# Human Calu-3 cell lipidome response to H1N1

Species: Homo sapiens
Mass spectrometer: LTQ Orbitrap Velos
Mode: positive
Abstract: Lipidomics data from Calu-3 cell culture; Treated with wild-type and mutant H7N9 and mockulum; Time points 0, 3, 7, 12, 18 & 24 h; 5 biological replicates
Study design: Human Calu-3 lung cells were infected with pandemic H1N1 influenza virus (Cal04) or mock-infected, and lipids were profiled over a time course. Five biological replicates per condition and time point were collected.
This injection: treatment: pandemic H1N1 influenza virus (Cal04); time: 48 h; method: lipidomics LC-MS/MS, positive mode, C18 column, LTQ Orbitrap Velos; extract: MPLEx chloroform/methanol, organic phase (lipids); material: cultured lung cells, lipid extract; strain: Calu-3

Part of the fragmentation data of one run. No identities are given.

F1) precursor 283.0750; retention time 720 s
| m/z | rel. int. |
|---|---|
| 177.121 | 14 |
| 223.118 | 5 |
| 227.139 | 10 |
| 237.237 | 7 |
| 241.123 | 15 |
| 247.230 | 8 |
| 251.076 | 9 |
| 265.151 | 100 |
| 266.262 | 6 |
| 266.989 | 11 |

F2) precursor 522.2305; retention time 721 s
| m/z | rel. int. |
|---|---|
| 337.264 | 38 |
| 449.136 | 100 |
| 463.280 | 10 |
| 464.205 | 10 |
| 477.196 | 11 |
| 478.072 | 17 |
| 504.255 | 46 |
| 505.129 | 97 |
| 513.457 | 9 |
| 514.395 | 9 |

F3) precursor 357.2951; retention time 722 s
| m/z | rel. int. |
|---|---|
| 91.053 | 6 |
| 105.032 | 7 |
| 115.037 | 15 |
| 117.068 | 4 |
| 227.922 | 13 |
| 237.918 | 4 |
| 267.964 | 32 |
| 316.853 | 100 |
| 317.856 | 5 |
| 326.849 | 20 |

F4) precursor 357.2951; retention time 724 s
| m/z | rel. int. |
|---|---|
| 113.124 | 15 |
| 115.056 | 41 |
| 133.108 | 16 |
| 227.149 | 16 |
| 239.159 | 7 |
| 245.155 | 100 |
| 325.223 | 9 |
| 339.162 | 38 |
| 340.129 | 8 |
| 341.010 | 33 |

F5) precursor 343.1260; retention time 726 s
| m/z | rel. int. |
|---|---|
| 174.967 | 2 |
| 223.029 | 3 |
| 231.097 | 4 |
| 240.135 | 2 |
| 243.153 | 4 |
| 283.082 | 7 |
| 287.008 | 100 |
| 313.111 | 5 |
| 325.127 | 17 |
| 326.146 | 2 |

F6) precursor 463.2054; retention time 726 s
| m/z | rel. int. |
|---|---|
| 123.053 | 15 |
| 128.952 | 15 |
| 165.028 | 15 |
| 242.788 | 12 |
| 354.185 | 100 |
| 355.188 | 67 |
| 406.156 | 49 |
| 407.093 | 24 |
| 407.159 | 25 |
| 434.737 | 12 |

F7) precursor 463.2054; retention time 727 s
| m/z | rel. int. |
|---|---|
| 354.292 | 15 |
| 355.262 | 18 |
| 403.142 | 55 |
| 405.276 | 22 |
| 406.163 | 30 |
| 407.174 | 86 |
| 444.695 | 35 |
| 445.412 | 68 |
| 446.144 | 100 |
| 454.878 | 28 |

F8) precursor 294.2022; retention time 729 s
| m/z | rel. int. |
|---|---|
| 221.064 | 66 |
| 222.088 | 1 |
| 277.147 | 100 |

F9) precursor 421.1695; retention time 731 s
| m/z | rel. int. |
|---|---|
| 154.973 | 30 |
| 301.187 | 14 |
| 361.137 | 35 |
| 363.145 | 19 |
| 365.089 | 16 |
| 375.396 | 14 |
| 386.281 | 15 |
| 403.329 | 100 |
| 404.250 | 41 |
| 412.847 | 17 |

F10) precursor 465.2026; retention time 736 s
| m/z | rel. int. |
|---|---|
| 186.236 | 8 |
| 257.067 | 8 |
| 259.011 | 10 |
| 331.125 | 70 |
| 369.175 | 14 |
| 377.088 | 23 |
| 387.187 | 75 |
| 409.111 | 22 |
| 433.147 | 100 |
| 442.148 | 10 |

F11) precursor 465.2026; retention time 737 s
| m/z | rel. int. |
|---|---|
| 227.221 | 14 |
| 379.894 | 14 |
| 387.266 | 76 |
| 405.144 | 29 |
| 409.075 | 44 |
| 424.235 | 46 |
| 429.160 | 9 |
| 433.153 | 100 |
| 447.267 | 68 |
| 448.148 | 31 |

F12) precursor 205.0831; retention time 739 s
| m/z | rel. int. |
|---|---|
| 135.143 | 12 |
| 145.154 | 14 |
| 146.020 | 9 |
| 149.071 | 100 |
| 163.183 | 17 |
| 163.985 | 58 |
| 187.144 | 45 |
| 188.167 | 14 |
| 200.193 | 11 |
| 202.022 | 29 |
